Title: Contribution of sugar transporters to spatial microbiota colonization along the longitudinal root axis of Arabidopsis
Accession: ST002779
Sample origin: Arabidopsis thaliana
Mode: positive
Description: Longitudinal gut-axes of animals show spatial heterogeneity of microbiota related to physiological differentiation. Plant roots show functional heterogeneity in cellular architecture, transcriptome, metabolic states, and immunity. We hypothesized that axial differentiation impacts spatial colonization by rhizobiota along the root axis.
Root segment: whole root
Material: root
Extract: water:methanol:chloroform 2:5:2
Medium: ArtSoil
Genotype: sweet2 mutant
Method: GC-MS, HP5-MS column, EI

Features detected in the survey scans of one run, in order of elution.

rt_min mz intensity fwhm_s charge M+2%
7.56 115.0 2.7e3 2 - -
7.56 113.0 2.6e3 2 - -
7.56 133.0 2.2e4 1 - -
7.56 256.1 1.8e4 1 1 11
7.56 195.0 1.2e4 1 1 14
7.56 135.0 1.1e4 2 - -
7.56 89.0 6.5e3 2 - -
7.56 137.0 3.7e3 2 1 12
7.56 180.9 3.1e3 1 - -
7.59 166.0 3.2e3 2 - -
7.60 151.0 2.9e3 2 - -
7.64 355.1 4.4e3 1 1 19
7.64 267.0 3.7e3 1 - -
7.64 185.0 2.7e3 3 - -
7.67 103.0 1.8e4 2 - -
7.67 100.0 8.9e3 1 - -
7.67 117.0 8.1e3 2 - -
7.67 80.5 7.1e3 1 - -
7.67 101.1 6.2e3 2 - -
7.67 105.0 4.1e3 2 - -
7.67 189.1 3.5e3 1 - -
7.67 190.0 2.5e3 1 - -
7.68 218.1 1.6e4 1 1 8
7.68 86.0 1.1e4 2 - -
7.68 191.1 1.1e4 1 1 13
7.68 146.1 1.0e4 2 - -
7.68 119.1 9.8e3 2 1 -
7.68 104.0 9.1e3 1 - -
7.68 116.0 5.7e3 2 - -
7.68 99.0 5.3e3 2 - -
7.68 171.0 4.6e3 2 - -
7.68 162.0 4.6e3 2 - -
7.68 204.0 3.7e3 2 - -
7.68 88.1 3.4e3 2 - -
7.68 61.0 3.2e3 2 - -
7.68 115.0 4.0e3 2 - -
7.69 225.0 9.3e3 1 1 -
7.69 135.0 6.0e3 2 - -
7.69 253.0 2.4e4 1 1 10
7.69 227.0 7.6e3 1 1 7
